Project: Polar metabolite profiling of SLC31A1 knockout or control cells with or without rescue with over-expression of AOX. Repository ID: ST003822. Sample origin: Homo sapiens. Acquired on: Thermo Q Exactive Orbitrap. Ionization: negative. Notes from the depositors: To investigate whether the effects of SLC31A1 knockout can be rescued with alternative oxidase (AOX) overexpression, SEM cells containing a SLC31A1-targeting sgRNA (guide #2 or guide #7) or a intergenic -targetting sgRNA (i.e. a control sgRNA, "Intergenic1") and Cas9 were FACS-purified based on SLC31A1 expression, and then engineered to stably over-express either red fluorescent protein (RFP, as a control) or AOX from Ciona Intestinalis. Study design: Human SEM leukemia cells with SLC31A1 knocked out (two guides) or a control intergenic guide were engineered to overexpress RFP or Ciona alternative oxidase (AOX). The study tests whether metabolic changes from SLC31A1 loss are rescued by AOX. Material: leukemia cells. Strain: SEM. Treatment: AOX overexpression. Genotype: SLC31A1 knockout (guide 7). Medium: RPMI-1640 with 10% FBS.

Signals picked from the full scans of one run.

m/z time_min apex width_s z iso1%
129.031 7.61 1.0e5 16 - -
379.069 7.61 9.4e4 9 - -
475.055 7.61 8.9e4 14 - -
447.077 7.61 8.6e4 19 - -
202.044 7.61 8.4e4 9 - -
185.969 7.61 8.3e4 8 - -
136.994 7.61 8.0e4 9 - -
332.044 7.61 7.8e4 5 - -
363.075 7.63 3.7e5 9 1 15
361.058 7.63 1.2e5 15 - -
392.093 7.63 1.1e5 22 - -
402.992 7.64 1.8e5 9 - -
216.015 7.64 1.4e5 20 - -
87.045 7.64 1.2e5 15 - -
227.202 7.64 9.6e4 36 - -
116.983 7.64 9.3e4 12 - -
164.057 7.64 9.3e4 18 - -
233.067 7.64 8.5e4 5 - -
295.068 7.66 2.5e5 17 1 7
191.056 7.66 4.9e5 14 - -
223.046 7.66 2.9e5 23 - -
111.020 7.66 2.0e5 28 - -
124.988 7.66 1.9e5 24 - -
96.009 7.66 1.5e5 26 - -
146.025 7.66 1.4e5 9 - -
152.059 7.66 8.1e4 6 - -
205.036 7.66 7.9e4 17 - -
391.089 7.68 6.2e5 28 - -
389.074 7.69 6.1e5 27 1 17
160.992 7.69 4.4e5 21 - -
395.064 7.69 1.7e5 12 - -
130.051 7.69 1.4e5 31 - -
185.987 7.69 1.1e5 28 - -
183.078 7.69 1.1e5 14 - -
185.112 7.69 9.5e4 9 - -
139.051 7.69 9.4e4 8 - -
182.046 7.69 9.2e4 23 - -
366.971 7.69 9.1e4 6 - -
421.044 7.69 7.9e4 13 - -
258.023 7.71 1.2e5 11 - -
353.009 7.71 8.8e5 13 1 13
327.048 7.71 5.9e5 15 - -
287.053 7.71 3.9e5 15 1 18
349.015 7.71 2.7e5 12 1 21
283.068 7.71 2.5e5 13 - -
262.018 7.71 2.4e5 11 1 25
263.058 7.71 2.4e5 5 - -
96.978 7.71 1.7e5 23 - -
157.014 7.71 1.4e5 14 - -
226.018 7.71 1.4e5 6 - -
212.003 7.71 1.2e5 51 - -
372.079 7.71 1.2e5 18 - -
273.061 7.71 1.0e5 8 - -
363.057 7.71 9.4e4 12 - -
164.035 7.71 8.5e4 6 - -
377.035 7.73 1.1e5 18 - -
163.016 7.74 5.9e5 10 - -
71.014 7.74 5.6e5 28 - -
350.976 7.74 4.1e5 3 - -
229.987 7.74 3.5e5 3 - -
133.014 7.74 3.1e5 30 - -
305.024 7.74 1.6e5 7 - -
266.999 7.76 1.5e5 16 - -
368.073 7.76 3.4e5 9 - -
202.036 7.76 3.4e5 40 - -
356.056 7.76 2.6e5 22 1 19
267.072 7.76 2.5e5 12 - -
163.014 7.76 2.3e5 12 - -
373.063 7.76 1.9e5 18 - -
441.089 7.76 1.6e5 25 - -
315.034 7.76 1.6e5 19 - -
459.100 7.76 1.6e5 22 - -
353.037 7.76 1.4e5 18 - -
127.021 7.76 1.3e5 6 - -
337.077 7.76 1.2e5 5 - -
322.997 7.76 1.2e5 19 - -
328.014 7.76 1.1e5 10 - -
397.063 7.76 9.7e4 16 - -
193.024 7.76 9.6e4 6 - -
335.205 7.76 9.0e4 9 - -
230.987 7.76 7.9e4 9 - -
535.054 7.76 7.8e4 7 - -
291.053 7.79 9.5e5 10 - -
163.017 7.79 9.0e5 10 - -
167.021 7.79 4.5e5 10 - -
247.063 7.79 1.7e5 8 - -
381.067 7.79 1.3e5 4 - -
291.072 7.79 1.2e5 12 - -
352.057 7.79 1.2e5 10 - -
343.068 7.79 1.0e5 4 - -
229.997 7.79 8.7e4 9 - -
369.014 7.81 1.6e6 9 1 18
446.991 7.81 6.8e5 8 1 18
366.074 7.81 6.1e5 7 - -
290.057 7.81 1.7e5 9 - -
349.040 7.81 1.5e6 12 1 11
101.024 7.81 1.4e6 24 - -
201.052 7.81 6.5e5 15 - -
220.984 7.81 2.2e5 9 - -
197.056 7.81 1.8e5 6 - -
85.009 7.81 1.3e5 7 - -
413.095 7.81 9.2e4 10 - -
117.019 7.84 1.2e6 30 - -
219.051 7.84 8.4e5 18 - -
213.982 7.84 4.3e5 54 - -
515.035 7.84 3.3e5 9 1 29
293.069 7.84 2.6e5 6 - -
231.032 7.84 1.2e5 12 - -
365.085 7.84 1.2e5 10 - -
431.096 7.84 1.1e5 6 - -
359.084 7.84 1.1e5 7 - -
394.009 7.84 1.1e5 12 - -
209.990 7.84 8.9e4 6 - -
289.017 7.84 7.9e4 6 - -
233.155 7.84 7.7e4 4 - -
371.030 7.86 2.3e5 9 - -
329.073 7.86 1.3e6 7 1 9
211.002 7.86 6.9e5 16 - -
196.055 7.86 6.9e5 15 - -
487.040 7.86 5.7e5 6 1 18
323.008 7.86 5.1e5 7 - -
112.988 7.86 5.0e5 4 - -
418.996 7.86 3.6e5 7 - -
212.057 7.86 2.5e5 10 - -
325.059 7.86 1.2e5 6 - -
368.090 7.86 1.1e5 4 - -
273.062 7.86 9.6e4 4 - -
558.998 7.86 9.0e4 3 - -
387.079 7.86 8.5e4 3 - -
517.050 7.86 8.4e4 4 - -
356.111 7.86 7.8e4 3 - -
376.051 7.88 2.7e5 28 - -
185.010 7.89 1.4e6 16 - -
263.058 7.89 1.3e6 9 1 9
163.031 7.89 1.2e6 16 - -
249.043 7.89 9.2e5 4 - -
338.078 7.89 7.0e5 7 - -
316.991 7.89 6.7e5 12 - -
162.970 7.89 6.7e5 9 - -
369.086 7.89 4.2e5 7 - -
354.069 7.89 3.3e5 10 - -
343.035 7.89 3.1e5 7 - -
189.004 7.89 2.8e5 34 - -
351.056 7.89 2.4e5 9 - -
228.010 7.89 2.3e5 18 - -
365.013 7.89 2.2e5 12 - -
248.046 7.89 2.1e5 6 - -
357.069 7.89 2.0e5 6 - -
349.058 7.89 1.5e5 4 - -
198.986 7.89 1.5e5 6 - -
321.064 7.89 1.4e5 6 - -
293.176 7.89 1.4e5 4 - -
436.083 7.89 1.3e5 6 - -
322.079 7.89 1.2e5 4 - -
325.025 7.89 1.1e5 7 - -
344.981 7.89 1.0e5 4 - -
465.072 7.89 9.7e4 4 - -
331.089 7.89 9.5e4 4 - -
431.051 7.91 1.4e5 7 - -
323.026 7.91 1.3e5 6 - -
71.014 7.91 1.4e6 10 - -
321.047 7.91 7.3e5 26 - -
295.013 7.91 2.5e5 8 - -
230.067 7.91 2.4e5 10 - -
159.030 7.91 1.8e5 6 - -
247.027 7.91 1.3e5 9 - -
294.055 7.91 1.3e5 4 - -
313.024 7.94 1.6e6 7 1 12
271.067 7.94 1.5e6 6 - -
210.983 7.94 6.2e5 28 - -
459.045 7.94 3.7e5 7 - -
361.078 7.94 3.5e5 10 - -
391.001 7.94 2.2e5 7 - -
393.069 7.94 1.8e5 4 - -
405.086 7.94 1.7e5 9 - -
423.079 7.94 1.6e5 4 - -
312.067 7.94 1.6e5 4 - -
360.094 7.94 1.2e5 4 - -
282.055 7.96 8.5e5 12 - -
189.041 7.96 4.5e5 12 - -
283.056 7.96 3.6e5 3 - -
152.996 7.96 3.3e5 9 - -
403.556 7.96 2.5e5 7 - -
326.073 7.96 2.4e5 10 - -
332.071 7.96 1.6e5 7 - -
283.046 7.96 1.4e5 4 - -
223.046 7.96 1.4e5 4 - -
339.058 7.96 1.3e5 3 - -
315.057 7.96 1.3e5 12 - -
341.074 7.96 1.1e5 9 - -
301.056 7.96 1.1e5 3 - -
364.992 7.99 1.5e6 3 - -
152.989 7.99 1.4e6 4 - -
291.084 7.99 1.3e6 13 - -
259.985 7.99 1.3e6 3 - -
276.988 7.99 1.0e6 3 - -
155.000 7.99 8.4e5 10 - -
264.072 7.99 8.2e5 2 - -
260.993 7.99 6.1e5 3 - -
362.994 7.99 6.1e5 3 - -
